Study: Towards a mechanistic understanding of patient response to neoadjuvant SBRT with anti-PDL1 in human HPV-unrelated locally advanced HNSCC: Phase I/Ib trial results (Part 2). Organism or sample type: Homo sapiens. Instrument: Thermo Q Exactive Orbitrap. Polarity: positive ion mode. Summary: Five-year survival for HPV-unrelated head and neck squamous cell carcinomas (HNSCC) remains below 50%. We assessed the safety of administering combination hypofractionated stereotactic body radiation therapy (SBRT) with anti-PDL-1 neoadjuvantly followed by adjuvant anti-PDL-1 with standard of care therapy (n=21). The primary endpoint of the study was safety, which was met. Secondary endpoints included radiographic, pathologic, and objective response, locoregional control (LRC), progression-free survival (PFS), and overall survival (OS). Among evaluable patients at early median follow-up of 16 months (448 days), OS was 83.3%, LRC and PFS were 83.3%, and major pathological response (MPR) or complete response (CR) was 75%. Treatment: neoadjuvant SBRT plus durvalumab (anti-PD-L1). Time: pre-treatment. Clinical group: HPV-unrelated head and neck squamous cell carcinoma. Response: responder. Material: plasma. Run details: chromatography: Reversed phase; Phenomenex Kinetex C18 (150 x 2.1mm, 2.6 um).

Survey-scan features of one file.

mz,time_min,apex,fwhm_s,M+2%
271.237,1.84,8.8e4,2,-
224.128,1.84,8.5e4,2,-
142.987,1.84,8.2e4,5,-
125.071,1.84,7.9e4,5,-
342.014,1.84,7.2e4,6,-
119.014,1.84,7.0e4,6,-
123.080,1.84,5.9e4,5,-
195.138,1.84,5.9e4,3,-
448.305,1.84,5.9e4,2,-
165.091,1.84,5.8e4,4,-
207.174,1.84,5.8e4,2,-
209.153,1.84,5.3e4,3,-
174.953,1.84,4.9e4,4,-
179.143,1.84,4.6e4,3,-
228.957,1.84,4.6e4,4,-
228.195,1.84,4.5e4,6,-
139.075,1.84,4.4e4,3,-
212.047,1.84,4.4e4,1,-
133.530,1.85,2.2e5,7,-
81.070,1.85,1.4e5,2,-
358.258,1.85,1.3e5,2,-
198.149,1.85,1.1e5,2,-
262.237,1.85,9.5e4,1,-
190.979,1.85,6.7e4,5,-
95.085,1.85,6.3e4,3,-
97.514,1.85,5.8e4,2,-
83.082,1.85,4.3e4,2,-
585.270,1.85,3.3e5,2,-
219.174,1.85,1.1e5,1,-
267.042,1.85,1.1e5,3,-
546.254,1.85,9.1e4,1,-
229.143,1.85,8.9e4,2,-
391.284,1.85,5.4e4,3,-
175.034,1.85,5.0e4,2,-
187.096,1.85,5.0e4,3,-
382.271,1.85,4.4e4,2,-
91.504,1.86,3.5e5,9,-
153.993,1.86,2.8e5,8,-
520.339,1.86,2.6e5,7,-
200.012,1.86,2.6e5,8,-
466.316,1.86,2.6e5,2,-
334.185,1.86,2.2e5,2,-
88.112,1.86,1.9e5,7,-
219.976,1.86,1.6e5,8,-
116.524,1.86,1.5e5,10,-
113.071,1.86,1.3e5,7,-
219.137,1.86,1.2e5,1,-
339.141,1.86,9.5e4,2,-
311.661,1.86,9.3e4,7,-
184.018,1.86,7.4e4,5,-
128.107,1.86,6.9e4,5,-
85.078,1.86,6.4e4,4,-
194.117,1.86,6.3e4,6,-
430.294,1.86,5.3e4,4,-
547.356,1.86,5.2e4,2,-
212.986,1.86,4.7e4,3,-
83.123,1.86,4.5e4,9,-
305.017,1.86,3.3e4,2,-
130.522,1.86,2.1e5,7,-
199.169,1.86,1.9e5,3,-
311.162,1.86,6.7e4,5,-
180.022,1.86,4.9e4,3,-
207.017,1.87,3.8e5,8,47
208.015,1.87,3.1e5,8,-
328.248,1.87,2.7e5,2,-
360.274,1.87,1.1e5,1,-
127.112,1.87,1.0e5,5,-
223.169,1.87,1.0e5,2,-
118.028,1.87,7.2e4,5,-
92.503,1.87,6.5e4,6,-
584.342,1.87,5.3e4,2,-
81.045,1.87,3.0e5,8,-
74.096,1.87,2.7e5,8,-
333.053,1.87,2.5e5,4,-
337.061,1.87,2.5e5,1,-
327.991,1.87,1.7e5,4,-
546.353,1.87,1.5e5,6,-
103.086,1.87,9.2e4,3,-
326.994,1.87,9.2e4,4,-
370.016,1.87,9.1e4,4,-
136.062,1.87,8.8e4,6,-
223.074,1.87,8.4e4,3,-
331.675,1.87,8.0e4,7,-
217.107,1.87,7.6e4,3,-
136.112,1.87,7.3e4,7,-
283.263,1.87,6.9e4,5,-
118.527,1.87,6.6e4,7,-
89.068,1.87,6.3e4,5,-
186.149,1.87,6.1e4,2,-
103.131,1.87,5.9e4,3,-
482.360,1.87,5.0e4,5,-
567.169,1.88,3.1e5,1,-
277.094,1.88,2.9e5,1,-
300.170,1.88,2.8e5,1,-
176.070,1.88,2.0e5,2,-
368.020,1.88,1.8e5,4,-
69.045,1.88,1.7e5,8,-
340.248,1.88,1.7e5,2,-
130.065,1.88,1.0e5,4,-
145.122,1.88,9.3e4,3,-
